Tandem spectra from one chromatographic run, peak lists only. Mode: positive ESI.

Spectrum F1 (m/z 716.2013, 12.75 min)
<Mz>117.088 175.130 233.171 447.291 389.249 679.461 157.117 525.351 563.379 460.301 197.113 215.162 621.419 108.081 226.950 665.444 431.285 505.326 349.255 291.214 103.071 409.265 324.214 491.316 549.362 302.205 337.111 607.395 402.260 438.280 666.435 273.195 487.320 371.269 176.135 350.256</Mz>
<ab>9999 8666 7533 3852 3650 3405 2951 2812 2707 2488 2430 2423 2423 2406 2292 2236 2163 2106 2073 2065 1968 1959 1861 1821 1781 1756 1748 1634 1577 1561 1504 1479 1479 1471 1439 1439</ab>

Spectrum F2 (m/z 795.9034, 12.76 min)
<Mz>157.119 233.172 175.129 117.087 291.211 795.912 549.359 709.470 489.823 176.137 206.138 270.701 487.316 247.824 87.040 99.077 523.859 623.385 273.192 540.853 455.825 621.426 447.312 380.238 679.458 430.911 159.139 548.852 215.161 505.323 721.523 355.230 115.072 325.210 337.098 605.902</Mz>
<ab>9999 9023 6298 5366 3308 2527 2384 2293 1977 1970 1954 1918 1835 1752 1714 1699 1699 1578 1564 1564 1542 1496 1428 1413 1413 1406 1285 1278 1271 1271 1263 1248 1233 1233 1233 1210</ab>

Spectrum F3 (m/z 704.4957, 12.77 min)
<Mz>365.134 175.131 233.172 226.948 117.087 366.138 291.212 157.121 447.293 621.426 186.119 362.924 409.264 467.306 563.374 255.158 273.184 115.072 389.255 430.909 465.337 445.279 101.091 467.817 349.252 554.373 505.336 108.085 133.081 495.323 99.075 425.309 87.038 331.227 157.099 197.109</Mz>
<ab>9999 2066 2008 1971 1597 1354 1297 1002 853 804 794 765 759 742 649 633 618 615 606 554 540 536 521 518 495 482 478 412 412 392 367 365 363 363 357 332</ab>

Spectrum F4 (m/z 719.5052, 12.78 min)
<Mz>175.129 233.171 157.117 549.360 117.088 447.293 186.119 409.265 115.073 505.337 375.234 518.336 302.205 266.177 433.281 291.211 518.848 563.367 680.462 402.257 491.312 679.464 244.165 389.245 621.430 525.345 179.111 431.277 438.796 607.401 665.437 547.350 429.280 438.289 561.357 349.262</Mz>
<ab>9999 7431 5195 5107 5078 5078 4316 4060 3789 3525 3493 3276 3269 2925 2925 2910 2910 2780 2517 2446 2438 2438 2398 2390 2381 2334 2262 2262 2254 2254 2230 2023 2007 1935 1910 1838</ab>

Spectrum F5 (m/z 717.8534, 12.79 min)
<Mz>175.131 233.172 117.086 621.414 389.248 447.289 157.118 433.273 115.069 438.288 496.325 518.332 679.454 371.244 237.156 302.207 505.336 179.115 491.317 255.158 302.706 273.186 292.213 375.233 337.102 409.267 291.215 186.120 429.282 448.296 234.176 215.144 467.303 215.157 373.230 243.154</Mz>
<ab>9999 8315 6220 4482 4160 3767 3672 3508 3134 2403 2374 2331 2187 2116 2087 2087 2059 2002 1944 1930 1865 1858 1843 1843 1793 1765 1728 1721 1678 1614 1593 1586 1564 1506 1471 1434</ab>

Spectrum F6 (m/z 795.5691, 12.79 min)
<Mz>175.131 157.117 233.173 117.086 115.072 99.075 291.213 226.951 87.039 296.192 621.417 133.080 273.188 382.262 563.373 322.238 324.222 465.346 302.706 447.286 250.198 548.847 767.539 331.235 471.315 680.464 781.536 662.450 244.163 177.111 419.267 235.160 322.725 208.133 313.226 215.135</Mz>
<ab>9999 9350 6596 6176 4157 3684 2683 2614 2483 2280 2123 2096 2087 2087 2062 1965 1930 1913 1772 1745 1693 1693 1693 1676 1676 1640 1614 1570 1553 1492 1492 1465 1448 1438 1438 1429</ab>

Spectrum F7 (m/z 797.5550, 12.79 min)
<Mz>117.087 175.130 233.173 291.213 737.503 797.559 157.119 115.073 505.336 349.255 186.119 795.558 215.166 447.286 191.123 273.184 377.212 621.421 637.410 101.093 547.866 235.153 604.429 99.076 238.145 267.177 477.307 337.098 244.162 467.296 725.459 397.263 563.365 180.106 663.462 551.331</Mz>
<ab>9999 8256 5717 4118 3879 3459 2973 2607 2451 2406 2398 2085 2048 1965 1831 1816 1719 1719 1666 1644 1570 1539 1539 1412 1412 1412 1398 1390 1376 1376 1330 1307 1307 1300 1300 1293</ab>

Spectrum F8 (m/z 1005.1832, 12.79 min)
<Mz>1002.209 1005.189 1002.692 1001.699 1003.213 557.419 513.392 514.392 430.921 574.417 175.131 337.115 177.115 380.953 233.169 563.394 566.881 558.424 1003.079 157.115 309.277 498.899 618.416 357.190 689.507 264.184 486.849 556.897 352.897 698.929 239.975 851.160 149.090 551.877 352.694 461.180</Mz>
<ab>9999 9091 7172 5247 3583 2607 2429 1957 1352 1082 969 954 911 911 904 904 861 819 790 726 726 705 705 683 683 676 662 662 655 655 648 648 634 634 619 619</ab>

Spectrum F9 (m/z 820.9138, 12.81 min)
<Mz>175.131 117.087 157.120 233.173 115.073 291.213 438.289 447.308 159.131 799.189 679.454 525.353 795.544 385.248 447.283 456.318 555.373 118.091 496.321 100.081 332.210 161.116 302.209 735.516 215.162 420.881 465.330 737.503 439.278 251.184 177.111 505.331 173.095 389.253 621.416 292.212</Mz>
<ab>9999 5292 4658 3942 3784 3430 2932 2008 1927 1839 1799 1734 1647 1638 1622 1622 1590 1559 1559 1534 1485 1422 1413 1405 1398 1382 1366 1357 1310 1293 1277 1261 1245 1229 1213 1189</ab>

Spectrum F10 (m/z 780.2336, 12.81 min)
<Mz>233.172 175.131 117.087 157.117 291.212 99.076 349.258 563.379 737.512 215.138 679.454 525.349 621.422 273.181 505.329 159.135 389.256 447.286 468.319 545.365 264.180 739.520 405.248 226.949 767.505 215.161 197.107 682.437 108.083 324.255 496.332 186.123 252.182 620.405 239.155 409.766</Mz>
<ab>9999 5927 4975 4807 3078 2484 2484 2289 2043 2015 1798 1792 1721 1644 1560 1462 1393 1357 1316 1316 1301 1252 1203 1183 1169 1133 1106 1099 1070 1070 1042 1022 1022 1014 994 994</ab>

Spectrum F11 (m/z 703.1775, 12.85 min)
<Mz>365.134 117.086 175.130 233.170 157.118 679.460 505.335 621.424 563.375 447.291 226.949 389.250 467.305 115.071 186.120 496.322 409.267 234.176 430.911 215.144 291.215 302.207 99.077 448.294 362.925 525.847 371.237 118.089 313.195 255.153 622.417 464.828 438.296 407.306 380.242 466.305</Mz>
<ab>9999 5810 4304 3964 2342 2313 2232 2210 2173 2096 1941 1874 1846 1747 1684 1618 1527 1479 1467 1400 1312 1305 1172 1170 1142 1038 896 871 788 754 746 716 709 691 671 661</ab>

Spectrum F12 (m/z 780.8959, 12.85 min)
<Mz>233.173 175.130 117.087 157.121 291.215 115.071 563.370 447.291 737.496 367.269 466.307 223.151 544.388 197.112 231.158 302.212 525.352 621.413 622.416 273.186 118.094 251.185 681.430 234.176 398.278 159.135 579.901 187.107 467.312 244.165 505.343 607.411 390.251 496.828 583.895 603.444</Mz>
<ab>9999 8857 7011 6591 5112 4101 3425 2649 2492 2392 2091 1991 1991 1981 1881 1881 1881 1872 1872 1844 1716 1708 1708 1699 1644 1616 1506 1488 1488 1479 1443 1443 1434 1434 1434 1398</ab>

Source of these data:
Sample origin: Mus musculus
Mass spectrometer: maXis
Strain: C57BL/6NHsd
Material: feces
Data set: Letrozole Treated Mice Fecal Metabolome
